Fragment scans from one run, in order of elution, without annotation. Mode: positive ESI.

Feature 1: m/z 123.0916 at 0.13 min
- 80.0495|21
- 81.0698|15
- 82.0650|4
- 92.1185|4
- 123.0916|100

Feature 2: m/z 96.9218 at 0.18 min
- 56.0496|62
- 69.0447|77
- 70.0399|100
- 70.0652|57
- 71.0218|54

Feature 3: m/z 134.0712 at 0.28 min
- 57.5566|4
- 58.6874|4
- 59.3080|5
- 82.5474|5
- 88.3844|4
- 92.2427|5
- 92.5954|5
- 128.7433|5
- 134.0712|100

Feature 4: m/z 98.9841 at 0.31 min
- 55.0129|6
- 63.8988|7
- 69.0119|5
- 73.9296|7
- 98.9841|100

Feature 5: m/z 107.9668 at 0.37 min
- 51.9886|27
- 81.0447|100
- 87.0588|28
- 93.0573|59

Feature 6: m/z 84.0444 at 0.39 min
- 56.0498|16
- 65.0655|2
- 84.0444|100

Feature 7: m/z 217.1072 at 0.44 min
- 81.0058|7
- 89.0596|11
- 101.0596|13
- 107.0855|7
- 111.0440|57
- 129.0547|14
- 155.0703|100
- 173.0810|97
- 217.1056|99

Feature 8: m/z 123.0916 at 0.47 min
- 80.0495|15
- 81.0699|11
- 82.0652|6
- 96.0556|5
- 123.0917|100

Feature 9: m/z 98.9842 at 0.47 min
- 65.9482|6
- 93.9527|6
- 98.9842|100

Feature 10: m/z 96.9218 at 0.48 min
- 69.0448|100
- 70.0401|71

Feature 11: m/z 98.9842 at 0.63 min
- 69.0559|6
- 70.9264|6
- 98.9842|100

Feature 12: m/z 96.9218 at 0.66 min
- 53.0016|25
- 56.0498|38
- 69.0448|100
- 70.0400|39

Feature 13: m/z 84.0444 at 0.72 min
- 56.0497|18
- 71.0515|3
- 84.0444|100

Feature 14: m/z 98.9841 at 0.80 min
- 62.8970|5
- 92.1277|6
- 98.9842|100

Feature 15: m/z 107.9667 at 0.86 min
- 69.0169|25
- 81.0448|100
- 93.0572|44

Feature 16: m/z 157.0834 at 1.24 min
- 58.0653|8
- 59.0686|7
- 60.0446|7
- 69.0700|6
- 69.0723|4
- 97.0647|9
- 106.0930|4
- 122.9987|5
- 129.1106|6
- 157.0834|100

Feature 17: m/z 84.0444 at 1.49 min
- 56.0497|17
- 84.0444|100

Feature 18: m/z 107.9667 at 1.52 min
- 63.9968|28
- 69.0406|28
- 69.9145|27
- 80.0496|30
- 80.9352|33
- 81.0448|100
- 91.9626|27
- 93.0572|43
- 100.0868|29

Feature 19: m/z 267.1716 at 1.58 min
- 57.0700|4
- 98.9841|100
- 116.9946|4
- 161.1000|5
- 221.1284|10
- 249.1232|60

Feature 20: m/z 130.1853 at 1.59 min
- 57.0701|100
- 74.0964|93

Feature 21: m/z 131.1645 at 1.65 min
- 57.0701|23
- 58.0735|21
- 74.0964|20
- 75.0998|20
- 131.1624|100

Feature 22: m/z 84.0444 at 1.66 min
- 56.0497|16
- 84.0444|100

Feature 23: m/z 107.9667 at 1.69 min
- 53.0154|18
- 67.0291|22
- 81.0447|100
- 93.0574|42

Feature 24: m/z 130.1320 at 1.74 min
- 57.0701|100
- 74.0964|96

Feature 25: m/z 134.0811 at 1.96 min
- 70.0650|67
- 71.8948|29
- 88.0757|100
- 107.0604|36
- 116.0707|65

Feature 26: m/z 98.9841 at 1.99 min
- 98.9842|100
- 99.0553|13
- 99.0664|10
- 99.0917|11

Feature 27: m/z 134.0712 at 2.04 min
- 65.0267|3
- 65.9411|4
- 70.0651|9
- 88.0757|13
- 94.9566|4
- 101.1329|4
- 106.0863|13
- 107.0603|6
- 116.0705|4
- 134.0712|100

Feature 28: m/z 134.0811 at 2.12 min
- 69.0818|31
- 70.0651|84
- 88.0757|100
- 106.0861|96
- 116.0705|50
- 131.0455|27

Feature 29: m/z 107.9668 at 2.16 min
- 53.8924|22
- 80.0494|51
- 81.0447|100
- 93.0574|60

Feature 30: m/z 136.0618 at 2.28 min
- 91.0541|5
- 112.0480|3
- 136.0618|100

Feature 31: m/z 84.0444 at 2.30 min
- 56.0497|15
- 84.0444|100

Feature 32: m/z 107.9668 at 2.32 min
- 57.9919|34
- 67.0878|37
- 80.0493|76
- 81.0447|100
- 93.0574|69

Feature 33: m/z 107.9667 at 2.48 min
- 65.0614|35
- 80.0495|60
- 81.0418|32
- 81.0446|100
- 93.0574|42

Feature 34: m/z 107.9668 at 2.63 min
- 80.0494|100
- 81.0446|73
- 93.0573|31

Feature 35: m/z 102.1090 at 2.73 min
- 58.0654|39
- 72.0808|19
- 74.0965|100

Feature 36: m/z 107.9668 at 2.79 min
- 69.0245|25
- 80.0495|100
- 81.0447|81
- 90.0373|30
- 93.0573|42
- 101.0952|28

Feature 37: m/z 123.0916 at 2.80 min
- 67.0543|5
- 80.0494|38
- 81.0697|15
- 96.0443|16
- 123.0916|100

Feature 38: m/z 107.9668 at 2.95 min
- 80.0495|100
- 81.0445|44
- 92.8980|42

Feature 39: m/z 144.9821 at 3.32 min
- 62.9292|20
- 100.0757|7
- 103.9554|5
- 121.9662|100
- 144.9822|6

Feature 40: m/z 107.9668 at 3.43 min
- 80.0495|100
- 81.0446|66
- 93.0571|54

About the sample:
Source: Komagataella phaffii
Instrument: Q Exactive HF
Study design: Untargeted HILIC LC-MS/MS metabolomics of the yeast Komagataella phaffii, acquired in positive ion mode on a Q Exactive HF. The dataset holds a single run and supports no comparison between groups.
Method: HILIC BEH Amide, positive mode, Q Exactive HF, ddMS2
Project: Komagataella phaffii metabolites BEH Amide 10mM HCOONH4 17min
Accession: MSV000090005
